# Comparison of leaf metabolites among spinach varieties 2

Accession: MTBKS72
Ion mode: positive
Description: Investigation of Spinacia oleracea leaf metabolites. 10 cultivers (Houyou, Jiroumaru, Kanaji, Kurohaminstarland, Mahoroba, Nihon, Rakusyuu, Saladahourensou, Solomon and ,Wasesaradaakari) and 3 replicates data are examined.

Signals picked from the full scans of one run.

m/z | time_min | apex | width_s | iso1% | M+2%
691.008 | 55.04 | 3.4e4 | 13 | - | -
359.734 | 55.04 | 3.2e4 | 17 | - | -
539.593 | 55.04 | 2.8e4 | 17 | - | -
269.800 | 55.04 | 2.4e4 | 32 | - | -
269.807 | 55.04 | 2.3e4 | 17 | 60 | -
327.656 | 55.04 | 2.1e4 | 7 | - | -
539.616 | 55.04 | 1.8e4 | 26 | - | -
269.797 | 55.04 | 1.7e4 | 22 | - | -
179.868 | 55.04 | 1.7e4 | 39 | - | -
223.533 | 55.04 | 1.6e4 | 10 | - | -
376.031 | 55.04 | 1.6e4 | 14 | - | -
126.014 | 55.04 | 1.5e4 | 7 | - | -
125.348 | 55.04 | 1.4e4 | 7 | - | -
1080.216 | 55.07 | 4.4e4 | 26 | 160 | -
1381.986 | 55.07 | 4.1e4 | 17 | - | -
551.353 | 55.07 | 4.0e4 | 8 | 71 | -
394.879 | 55.07 | 3.9e4 | 14 | - | -
304.641 | 55.07 | 3.7e4 | 10 | 28 | -
614.233 | 55.07 | 3.4e4 | 15 | - | -
270.146 | 55.07 | 3.4e4 | 12 | - | -
189.018 | 55.07 | 3.2e4 | 10 | - | -
460.692 | 55.07 | 3.1e4 | 8 | - | -
188.019 | 55.07 | 3.0e4 | 12 | - | -
469.355 | 55.07 | 3.0e4 | 12 | - | -
539.606 | 55.07 | 2.6e4 | 27 | - | -
368.554 | 55.07 | 2.4e4 | 14 | - | -
405.216 | 55.07 | 2.2e4 | 12 | - | -
425.244 | 55.07 | 2.2e4 | 34 | - | -
359.730 | 55.07 | 2.2e4 | 32 | - | -
270.306 | 55.07 | 2.2e4 | 10 | - | -
215.844 | 55.07 | 1.9e4 | 53 | - | -
359.742 | 55.07 | 1.8e4 | 14 | - | -
215.845 | 55.07 | 1.8e4 | 44 | - | -
304.646 | 55.07 | 1.7e4 | 8 | - | -
553.596 | 55.07 | 1.7e4 | 19 | - | -
179.870 | 55.07 | 1.7e4 | 31 | - | -
270.473 | 55.07 | 1.5e4 | 14 | - | -
377.036 | 55.07 | 1.5e4 | 12 | - | -
359.726 | 55.07 | 1.5e4 | 27 | - | -
327.660 | 55.07 | 1.4e4 | 20 | - | -
270.310 | 55.07 | 1.4e4 | 10 | - | -
540.601 | 55.10 | 3.9e4 | 12 | 95 | -
378.031 | 55.10 | 3.7e4 | 9 | 33 | 36
203.098 | 55.10 | 3.5e4 | 8 | 29 | -
552.811 | 55.10 | 3.4e4 | 24 | - | -
460.665 | 55.10 | 3.4e4 | 14 | - | -
368.534 | 55.10 | 3.1e4 | 14 | - | -
270.313 | 55.10 | 2.8e4 | 12 | - | -
818.412 | 55.10 | 2.4e4 | 10 | - | -
460.672 | 55.10 | 2.1e4 | 26 | - | -
405.467 | 55.10 | 1.9e4 | 10 | - | -
125.348 | 55.10 | 1.8e4 | 7 | - | -
789.710 | 55.12 | 4.4e4 | 19 | - | -
394.860 | 55.12 | 4.4e4 | 10 | - | -
1115.052 | 55.12 | 4.3e4 | 24 | 67 | -
425.235 | 55.12 | 3.5e4 | 12 | - | -
1105.575 | 55.12 | 3.3e4 | 24 | - | -
269.802 | 55.12 | 2.7e4 | 17 | 26 | -
215.841 | 55.12 | 2.5e4 | 19 | - | -
359.738 | 55.12 | 2.5e4 | 32 | - | -
539.599 | 55.12 | 2.4e4 | 56 | - | -
179.869 | 55.12 | 2.3e4 | 14 | - | -
539.584 | 55.12 | 2.0e4 | 17 | - | -
215.840 | 55.12 | 1.8e4 | 22 | - | -
154.174 | 55.12 | 1.6e4 | 14 | - | -
425.250 | 55.15 | 4.2e4 | 10 | - | -
460.682 | 55.15 | 3.9e4 | 21 | - | -
502.561 | 55.15 | 3.9e4 | 21 | - | -
921.346 | 55.15 | 3.9e4 | 15 | - | -
368.547 | 55.15 | 3.3e4 | 9 | - | -
345.515 | 55.15 | 1.9e4 | 15 | - | -
325.189 | 55.15 | 1.7e4 | 5 | - | -
179.870 | 55.15 | 1.6e4 | 7 | - | -
394.855 | 55.27 | 2.9e4 | 11 | - | -
308.001 | 55.27 | 2.7e4 | 7 | - | -
378.031 | 55.27 | 2.0e4 | 9 | - | -
394.864 | 55.30 | 4.3e4 | 10 | - | -
614.213 | 55.30 | 4.3e4 | 9 | - | -
309.998 | 55.30 | 3.8e4 | 7 | - | -
502.554 | 55.30 | 3.8e4 | 9 | - | -
425.238 | 55.30 | 3.6e4 | 10 | - | -
460.676 | 55.30 | 3.0e4 | 9 | - | -
1217.552 | 55.30 | 3.0e4 | 14 | - | -
1114.550 | 55.30 | 3.0e4 | 22 | - | -
368.542 | 55.30 | 2.6e4 | 12 | - | -
311.995 | 55.30 | 1.6e4 | 36 | - | -
327.649 | 55.30 | 1.5e4 | 22 | - | -
382.030 | 55.30 | 1.5e4 | 14 | - | -
405.216 | 55.30 | 1.5e4 | 11 | - | -
154.174 | 55.30 | 1.4e4 | 9 | - | -
345.509 | 55.30 | 1.4e4 | 12 | - | -
377.036 | 55.30 | 1.3e4 | 12 | - | -
552.791 | 55.33 | 3.7e4 | 14 | - | -
1105.557 | 55.33 | 2.8e4 | 7 | - | -
215.843 | 55.33 | 1.9e4 | 49 | - | -
269.804 | 55.33 | 1.8e4 | 14 | - | -
376.033 | 55.33 | 1.7e4 | 12 | - | -
345.504 | 55.33 | 1.4e4 | 10 | - | -
394.869 | 55.36 | 3.1e4 | 9 | - | -
552.821 | 55.36 | 2.5e4 | 14 | - | -
236.184 | 55.64 | 2.0e4 | 8 | - | -
552.804 | 55.70 | 2.4e4 | 12 | - | -
394.865 | 55.70 | 1.7e4 | 19 | - | -
541.617 | 55.70 | 1.4e4 | 15 | - | -
460.675 | 55.70 | 1.3e4 | 20 | - | -
378.031 | 55.70 | 1.3e4 | 27 | - | -
502.554 | 55.72 | 1.4e4 | 24 | - | -
691.009 | 55.75 | 2.2e4 | 15 | - | -
789.720 | 55.75 | 1.8e4 | 15 | - | -
552.809 | 55.75 | 1.7e4 | 15 | - | -
614.232 | 55.81 | 2.2e4 | 17 | - | -
309.999 | 55.98 | 3.9e4 | 64 | - | -
541.281 | 55.98 | 3.1e4 | 7 | - | -
690.982 | 55.98 | 1.8e4 | 7 | - | -
614.206 | 55.98 | 1.7e4 | 7 | - | -
381.036 | 55.98 | 1.5e4 | 40 | - | -
304.641 | 55.98 | 1.4e4 | 9 | - | -
789.689 | 55.98 | 1.4e4 | 7 | - | -
552.788 | 55.98 | 1.4e4 | 17 | - | -
378.030 | 55.98 | 1.4e4 | 8 | - | -
1381.914 | 55.98 | 1.4e4 | 14 | - | -
382.030 | 55.98 | 1.3e4 | 28 | - | -
394.849 | 55.98 | 1.3e4 | 7 | - | -
311.996 | 55.98 | 1.3e4 | 39 | - | -
502.546 | 56.19 | 1.5e4 | 14 | - | -
425.233 | 56.19 | 1.4e4 | 12 | - | -
460.667 | 56.19 | 1.4e4 | 34 | - | -
1105.572 | 56.19 | 1.4e4 | 21 | - | -
921.316 | 56.19 | 1.4e4 | 19 | - | -
614.225 | 56.25 | 1.5e4 | 14 | - | -
690.987 | 56.52 | 1.5e4 | 11 | - | -
309.998 | 56.58 | 2.2e4 | 28 | - | -
